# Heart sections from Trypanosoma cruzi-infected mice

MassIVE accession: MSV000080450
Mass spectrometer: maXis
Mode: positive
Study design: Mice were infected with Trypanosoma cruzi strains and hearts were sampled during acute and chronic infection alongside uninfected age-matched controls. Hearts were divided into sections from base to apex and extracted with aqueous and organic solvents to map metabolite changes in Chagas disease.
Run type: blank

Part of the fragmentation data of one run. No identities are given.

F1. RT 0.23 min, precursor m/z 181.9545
74.9532 254
79.0006 211
86.9569 120
88.9517 102
90.9496 841
97.0069 152
97.0258 91
97.0661 96
97.9699 462
99.9365 160
100.8832 88
100.9432 190
105.0353 299
107.9514 104
108.9587 526
111.0813 88
113.9647 999
115.9837 176
116.9306 125
116.9480 102
117.9464 168
118.9493 134
120.9804 96
125.0277 93
131.9742 628
135.9543 355
136.9549 604
149.9845 219
153.9153 96
153.9557 275
154.9006 110
154.9648 243
155.9580 110
158.0018 91
159.9736 155
163.9403 211

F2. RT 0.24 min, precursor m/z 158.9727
74.9524 535
78.9482 165
78.9960 235
81.0379 250
84.0553 130
89.9393 380
90.9479 999
93.0750 145
95.0471 165
95.0849 185
96.9706 230
97.9718 959
99.0443 130
100.9362 240
105.0055 200
108.9579 215
109.9599 155
113.0939 115
113.9650 719
113.9925 175
115.9773 280
116.9657 140
117.9480 120
118.9426 345
119.9630 130
124.9553 145
128.0603 195
129.9754 150
131.9727 595
135.9471 165
136.9536 934
141.9599 200
148.9764 250
149.9852 150
153.9561 95
154.9669 355

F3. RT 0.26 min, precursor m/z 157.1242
79.0001 233
83.0513 293
84.0462 400
84.0825 500
85.0670 233
91.0563 187
95.0861 207
97.0048 220
97.0980 373
105.0417 180
111.1151 187
113.0121 73
115.9714 267
120.9444 140
123.0460 226
125.9638 160
128.9495 207
129.0748 127
137.0149 293
140.1459 999
141.0535 187

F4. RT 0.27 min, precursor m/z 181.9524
74.9551 168
79.9543 145
81.9514 139
89.9404 102
90.9485 340
93.0379 99
95.0471 115
97.9674 429
99.9665 115
105.0340 218
105.0494 228
108.9582 260
109.0668 105
118.9416 214
119.9457 102
121.0392 105
122.9621 617
124.9608 317
125.9624 188
129.9816 139
131.9753 188
132.9574 155
134.9577 119
136.9331 119
139.9884 999
141.9877 821
146.1083 122
148.9692 162
149.9865 171
151.9838 195
157.0004 148
158.9739 109
163.9421 129
172.9988 201
174.9827 129
181.9524 208

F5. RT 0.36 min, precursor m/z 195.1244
79.0227 229
79.0561 133
84.9601 187
90.9499 433
91.9493 96
93.0695 104
95.0537 100
101.9412 92
102.9690 179
104.9879 125
105.0476 112
106.9415 104
107.0492 999
108.9595 117
109.0705 196
116.9091 150
120.9785 117
125.9783 117
129.9652 146
130.9322 104
131.0028 158
131.9288 146
135.0026 108
137.0715 150
138.0913 133
138.9873 121
147.0273 137
147.9788 112
163.0063 133
168.9273 229
169.9547 125
170.9341 175
176.0684 129
178.9710 146
179.0273 125
186.9276 100

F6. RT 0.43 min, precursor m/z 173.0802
77.0367 239
80.9431 147
84.0439 122
84.9595 277
88.0221 999
89.0618 193
91.0571 327
93.0671 164
97.1031 122
98.9453 193
98.9568 201
99.0016 97
102.9394 101
102.9705 365
104.9871 185
107.0893 151
108.9632 139
109.9597 97
116.9536 126
118.9394 160
119.0015 101
126.9398 222
128.9407 285
130.0965 147
131.9556 139
133.9562 160
146.0027 126
146.9940 147
149.0157 101
154.9430 97
155.9384 101
160.0749 147
164.9581 160
164.9830 206
165.0425 160
173.0821 525

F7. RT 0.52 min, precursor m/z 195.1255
76.9344 147
79.0220 212
79.0534 277
82.0768 151
83.0492 177
84.9615 999
89.0643 385
90.9486 186
92.9899 182
95.0518 264
97.0085 151
98.0626 147
105.0387 160
106.9672 156
107.0494 255
107.0875 350
111.0428 182
116.0754 143
119.0815 130
120.9859 199
123.0066 143
123.0470 173
125.0225 143
125.0773 130
125.9614 138
131.0861 143
135.0439 540
135.9741 143
137.1026 169
143.0126 173
149.0102 164
155.0404 160
166.9870 229
170.9375 156
177.1288 272
188.9524 246

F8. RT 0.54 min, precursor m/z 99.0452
80.9408 657
80.9772 999
83.0866 947
97.0074 947

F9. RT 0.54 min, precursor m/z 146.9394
78.9979 97
84.9608 999
87.0068 124
91.0563 214
91.9542 155
99.9463 89
100.0750 70
100.9404 175
108.9578 113
118.9478 132
119.1124 82
120.0923 113
128.0521 82
128.9637 66
136.0044 78
136.9507 501

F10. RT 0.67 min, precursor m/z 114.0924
85.0757 102
90.9502 83
95.0121 453
95.0462 77
95.0629 47
97.0001 83
114.0930 999

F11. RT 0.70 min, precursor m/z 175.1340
74.9768 43
78.9970 51
79.0565 66
81.0658 62
84.9610 237
88.0217 999
90.9475 45
95.0862 47
97.0065 54
97.1045 132
100.9521 54
100.9937 82
101.0597 107
102.9710 126
104.0607 58
104.9622 54
119.0882 62
122.0095 119
123.0107 54
125.0204 47
128.9441 62
131.0909 62
131.9548 60
133.0106 39
133.0538 89
133.1009 56
135.1184 64
138.9488 60
146.0627 51
146.9598 43
159.0757 124
163.9760 45
164.9853 45
165.0092 68

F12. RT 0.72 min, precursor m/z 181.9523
74.9533 412
84.9594 122
88.9539 119
90.9013 94
90.9483 999
91.0501 112
95.0504 278
97.0088 91
97.9907 109
98.0379 172
99.0027 137
105.0312 125
108.9161 91
108.9581 119
110.9578 140
118.9440 356
118.9820 162
122.9376 106
123.0447 97
123.9493 172
125.0199 284
125.9658 159
126.9708 144
128.9430 97
135.9471 250
136.9577 512
142.9854 159
153.9559 265
154.9671 203
163.1302 100
163.9489 140
165.1326 122
167.0675 103
168.9554 100
170.9809 100
171.0258 94

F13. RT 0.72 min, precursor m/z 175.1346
80.0627 66
81.0345 42
84.9611 414
88.0220 999
88.0987 72
89.0204 42
91.0551 300
97.0660 70
97.0985 33
98.1048 68
102.9717 112
104.0262 70
117.9704 88
120.9844 125
121.0585 46
122.0056 61
125.0003 149
126.9726 50
128.9467 75
131.0851 68
131.9518 59
132.9580 92
141.0966 96
148.9437 83
150.9715 72
154.0541 79
155.8707 46
156.9723 99
166.0066 59

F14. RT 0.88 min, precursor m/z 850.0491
93.0132 109
120.9780 81
155.9867 111
164.9621 81
181.9863 83
185.9503 83
212.9225 89
214.9578 134
245.9375 351
248.9209 144
266.9224 230
266.9828 89
288.9125 104
299.9282 111
318.0600 89
319.9280 131
320.9283 106
340.9061 99
359.9366 131
384.0206 81
388.9836 91
401.9549 81
416.0913 89
432.9503 76
467.9094 81
471.9648 99
503.4944 91
543.9656 137
564.9594 126
635.9677 104
654.6486 137
655.9904 99
675.9783 235
807.8512 147
808.0014 999
809.0187 248

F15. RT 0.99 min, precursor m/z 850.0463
95.0124 110
137.9928 121
173.9955 150
182.9712 118
220.9644 118
234.9599 170
245.9373 306
246.9199 179
247.9339 98
248.9223 237
263.9459 127
264.9308 130
287.1245 118
304.8928 104
318.9041 101
329.3656 139
339.9389 113
359.9427 173
368.0046 113
370.9718 101
397.8608 121
438.5108 127
457.0306 113
481.9338 98
494.8075 110
543.9539 254
635.9670 101
656.0020 110
675.9745 208
676.9850 130
677.9959 144
692.5507 104
808.0001 999
809.0015 297
823.7888 139
850.0478 234

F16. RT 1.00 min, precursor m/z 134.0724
78.9973 185
79.0552 429
81.0725 83
84.9603 81
88.9523 73
90.9499 66
95.0492 203
97.0100 185
100.0490 66
105.0048 54
105.0460 155
106.0650 54
106.9612 135
107.0563 81
116.9468 70
125.9596 118
134.0730 999

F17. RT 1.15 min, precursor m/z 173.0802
77.0206 86
80.9317 156
82.0757 89
82.9474 80
83.0515 92
84.9615 356
88.0239 999
88.9695 185
90.9037 124
91.0521 118
95.0883 111
97.1027 608
98.9500 86
98.9751 115
100.9473 162
102.9713 140
103.0361 137
108.9509 95
117.0717 127
121.1046 121
123.0148 115
124.0736 95
126.9408 134
130.0652 102
131.0678 73
131.0832 86
142.0871 124
143.9278 92
144.9519 86
149.9855 102
156.9699 105
156.9933 102
157.0486 105
163.0312 159
165.0044 111
173.0789 350

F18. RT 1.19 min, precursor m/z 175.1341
81.0323 105
84.9622 384
88.0221 999
89.0207 60
90.9511 95
95.0840 72
97.0095 52
97.0659 75
97.1023 252
98.9764 77
100.0244 85
100.9413 72
102.9417 100
102.9756 40
104.9568 45
105.0744 82
106.0709 80
108.9669 90
118.0524 60
121.0388 90
121.1041 90
122.0037 80
123.1326 97
131.0428 107
134.9585 82
136.0742 65
144.0789 42
145.0167 95
147.0520 85
148.0856 67
151.0040 67
165.0066 52
168.9796 45

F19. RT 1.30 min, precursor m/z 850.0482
118.0106 58
147.9598 55
174.9954 60
182.9699 57
210.9167 67
227.9355 55
245.9503 97
246.9157 69
248.9097 51
250.9215 52
265.9431 69
268.9244 52
317.9337 85
319.9309 66
328.9778 49
330.0340 84
357.8911 57
362.9339 72
366.8339 66
384.2787 73
452.9714 54
481.2577 60
491.2270 52
508.2796 57
523.9445 57
563.9704 100
632.0488 54
636.8885 52
659.9721 51
667.8354 63
675.9495 55
768.7130 60
807.9976 999
809.0093 235
809.1822 52
845.2158 67

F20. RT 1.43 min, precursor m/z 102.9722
77.0400 136
84.9614 999
102.9700 100

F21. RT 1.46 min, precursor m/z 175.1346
84.9587 332
88.0216 999
89.0264 114
91.0530 70
97.1038 177
102.9708 79
106.0739 117
108.9604 89
110.9366 63
118.9654 63
120.0914 107
130.9607 85
131.0081 152
133.0063 136
134.1003 57
138.9790 54
140.0017 92
147.9904 101
148.1212 104
148.9432 44
149.0112 70
152.9590 92
156.0147 76
158.0009 111
158.9715 130
165.0096 101
165.0422 79

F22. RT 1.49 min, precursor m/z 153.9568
74.9560 105
78.9973 332
81.0568 126
82.0379 75
83.0506 50
89.9415 88
90.9046 115
90.9499 361
92.9517 65
93.0336 266
93.0696 71
94.0364 48
95.0130 55
96.0530 69
97.0097 999
98.9403 73
105.0479 76
106.9988 48
107.9495 130
108.9609 197
109.9600 53
110.0387 76
111.0426 181
112.0512 48
117.0681 65
118.9202 63
120.0205 69
124.9998 55
125.0576 61
125.9648 212
126.9647 99
127.0555 53
128.9554 67
136.9334 71
148.0111 80
153.9574 120

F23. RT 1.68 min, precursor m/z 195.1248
79.0525 139
81.0364 175
84.9605 184
90.9504 103
91.0570 229
95.0500 296
102.9721 269
107.0498 139
107.9495 90
108.0537 179
108.9806 130
109.0648 157
110.0324 157
119.9685 179
123.0430 116
124.9731 112
126.9265 130
130.9797 211
130.9988 143
134.0418 107
135.0449 999
136.0509 179
151.0491 99
152.9280 161
153.0041 148
166.9580 157
167.0048 170
170.9416 107
176.9878 175
177.0491 170
178.1694 99
178.9899 116
186.9374 206
188.9286 211
188.9563 116
188.9772 157

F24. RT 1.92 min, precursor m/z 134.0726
74.9499 113
78.9981 267
79.0574 198
81.0023 161
86.9929 102
88.9528 84
89.0042 110
90.9471 307
91.0439 124
93.0220 172
96.0555 121
97.0077 432
98.9843 102
105.0423 318
105.0745 124
106.0695 135
107.0467 99
108.9603 106
111.9460 73
123.0123 51
128.9409 106
134.0712 999

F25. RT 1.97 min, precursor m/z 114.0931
90.9474 439
95.0154 870
97.0659 194
100.9472 158
108.9561 137
114.0933 999

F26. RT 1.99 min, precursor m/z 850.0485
91.0535 50
104.0314 45
124.0367 45
153.0088 76
175.9901 102
236.9615 81
241.9579 50
245.9395 211
299.9344 89
313.1519 57
315.9013 46
317.9419 73
319.9376 54
337.9453 64
357.9492 50
369.3923 83
411.9409 115
431.4590 45
431.9586 45
451.9454 61
452.9572 69
486.8786 74
491.3831 60
543.9714 45
553.2562 64
561.9683 55
575.2619 53
666.3036 47
674.4407 53
675.9810 160
676.9829 76
693.9852 84
805.0922 49
808.0016 999
809.0250 172
850.0503 137

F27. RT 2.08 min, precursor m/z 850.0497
100.0001 68
115.0384 58
151.9927 66
173.9922 101
175.9932 68
207.9703 61
241.9545 61
243.9437 170
245.9085 63
245.9392 204
246.9064 64
248.9182 63
294.1295 66
299.9299 58
319.9332 165
320.9121 96
324.9322 61
339.9346 61
340.9261 120
354.7692 63
391.9480 61
399.3004 58
401.8046 61
439.4433 59
449.4790 91
523.9004 64
543.9504 66
554.8607 61
577.9531 58
630.0606 58
643.0546 63
655.9658 63
675.9810 237
788.0082 69
808.0021 999
809.0009 211

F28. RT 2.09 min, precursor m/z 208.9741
74.9754 152
79.0546 137
81.0434 171
81.0694 284
84.9597 255
88.0220 264
90.9479 152
95.0125 367
98.9884 225
100.9131 147
100.9313 137
100.9447 171
101.9716 132
105.0366 431
107.9518 274
108.9593 166
112.9975 171
118.9444 485
121.9425 166
124.9565 289
130.0728 220
136.9535 999
137.0061 215
143.9503 137
149.0625 333
150.9715 152
154.9684 176
155.9576 166
156.9963 176
162.9703 181
163.0166 211
167.0214 142
168.9289 166
178.9870 206
181.0703 196
205.9412 186

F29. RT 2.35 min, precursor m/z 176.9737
84.9594 136
90.9501 169
91.0561 999
95.0836 122
97.0079 234
99.0063 58
105.0064 47
105.0698 58
107.9523 67
108.9580 33
109.0822 36
115.9794 60
117.9352 82
118.9433 118
119.0561 191
119.9573 60
120.9640 42
122.0186 49
128.9264 53
131.0055 47
132.9586 49
133.0539 53
133.9944 40
135.9463 36
136.9558 58
143.0740 62
146.9617 45
148.0868 76
149.0197 67
153.9274 25
153.9564 109
163.0290 51

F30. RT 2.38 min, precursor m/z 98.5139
74.9519 122
77.9983 107
84.9656 151
87.0052 490
90.9484 462
93.9181 60
96.0102 999
97.0070 189

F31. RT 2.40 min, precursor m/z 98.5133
78.9969 59
85.9176 54
87.0046 470
88.0392 42
90.9478 535
92.9841 61
95.0144 159
96.0104 999
97.0091 199

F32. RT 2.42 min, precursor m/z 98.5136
74.9337 59
77.9991 47
80.9935 38
84.0086 82
84.9627 53
87.0055 277
88.0073 70
88.9529 32
90.9493 169
94.0108 37
95.0157 57
96.0114 999
96.0439 40

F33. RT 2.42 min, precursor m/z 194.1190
74.9524 45
74.9731 49
81.0711 49
87.0436 40
90.9477 42
93.0718 61
95.0449 49
95.9515 40
97.9651 47
105.0435 124
105.9443 68
106.0729 61
106.9627 37
107.0493 896
107.9661 73
107.9864 45
108.0549 136
109.9596 311
116.9381 40
116.9629 65
117.0722 66
121.9606 73
133.0639 61
134.0198 39
135.0464 999
136.0470 114
136.9507 61
143.0712 63
147.0006 68
164.9505 56
164.9843 77
169.1609 68
176.1057 68
188.9277 119
189.9046 58
194.1200 654

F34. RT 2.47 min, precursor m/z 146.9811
78.9981 163
80.9395 93
90.9482 117
91.0567 103
93.0651 79
99.0016 72
100.9489 86
102.8941 62
108.9622 91
110.0604 81
113.9629 93
115.0178 62
115.9381 72
118.9704 62
121.0368 125
122.0147 72
123.9650 999
124.0169 77
125.0049 62
126.9316 34
129.0496 57
135.0282 86
142.0251 74
142.9746 96
143.0010 36

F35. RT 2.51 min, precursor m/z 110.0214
77.9997 42
85.0042 29
86.0096 71
87.0057 960
90.9484 110
91.9518 27
93.0136 22
95.0139 40
96.0106 999
97.0123 222
99.9496 87
105.0159 163
106.0171 119

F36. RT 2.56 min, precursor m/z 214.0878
79.0221 50
79.0569 49
84.9614 55
98.0604 50
105.0447 93
105.0734 47
110.0580 49
115.0582 49
116.0662 65
116.9884 47
128.0467 80
130.0685 86
131.9314 70
135.1207 56
140.0519 75
142.9820 44
146.0731 80
158.0679 77
158.0874 46
162.9942 115
163.0595 49
167.0642 46
167.9526 65
169.0847 49
171.0689 59
186.0542 392
187.0584 92
195.1407 67
197.0738 72
199.0620 55
200.0747 49
202.0474 132
202.9662 65
212.0158 57
212.0753 267
214.0896 999

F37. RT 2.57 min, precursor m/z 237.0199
81.0694 55
82.0773 45
84.9592 59
89.0611 51
91.0553 72
95.0529 44
104.0506 999
105.0540 163
106.0636 35
108.0456 34
113.0607 63
125.0965 39
126.0919 41
131.0484 58
133.0707 65
138.9859 51
144.0305 51
153.0556 40
157.1027 36
158.9882 51
159.0816 36
161.0948 44
175.9744 39
180.8911 36
183.9853 197
185.9982 645
187.0070 38
187.9964 150
189.8813 70
196.9952 36
209.0144 53
210.0532 38
214.0053 70
221.1642 47
221.9402 36
229.0525 42

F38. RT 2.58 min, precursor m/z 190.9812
83.0511 70
90.9473 77
91.0562 118
93.0355 77
93.0568 77
95.0219 107
95.0887 134
105.0456 123
105.0708 202
105.9636 521
106.9668 140
107.9587 164
108.9617 131
109.0740 75
113.0619 127
113.9664 81
116.9665 158
121.9660 999
122.0861 72
123.9647 539
124.9657 88
125.9692 75
131.9659 114
132.0032 83
133.0670 188
133.9595 81
139.9833 75
144.9830 118
146.0983 85
146.9433 88
146.9798 92
147.0851 164
148.9519 75
167.9701 142
173.0667 120
184.9564 96

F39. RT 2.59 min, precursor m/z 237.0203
77.9724 35
78.0373 34
81.0457 48
83.0500 27
83.0863 38
90.9480 35
91.0565 84
95.0189 46
95.0530 82
97.0675 27
104.0510 999
105.0350 67
105.0528 80
121.9690 70
122.0600 45
130.0669 28
132.0654 36
132.9561 28
145.0002 33
163.0729 50
177.0553 56
177.0983 41
183.9833 90
185.9971 407
187.0042 49
187.9987 142
189.8822 47
190.9643 44
195.0140 32
195.9974 39
209.0155 31
209.0724 34
209.1207 28
210.0507 43
214.0055 135
237.0214 76

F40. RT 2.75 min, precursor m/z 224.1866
74.9308 405
79.0555 855
81.0557 378
81.0716 378
82.0518 729
90.9074 387
91.0549 594
95.0515 378
97.0653 828
105.0455 450
107.0618 612
108.0738 630
112.0399 351
113.9644 999
116.9659 621
117.0732 414
118.0455 522
122.0615 396
123.0886 441
128.9235 504
131.1061 531
143.0623 351
150.0912 486
157.0199 405
159.9275 360
167.0817 369
170.0567 387
193.0831 423
199.9997 351
204.9415 387
206.1183 432
207.1567 576
207.1913 450
208.1685 576
219.9607 963
221.9921 495
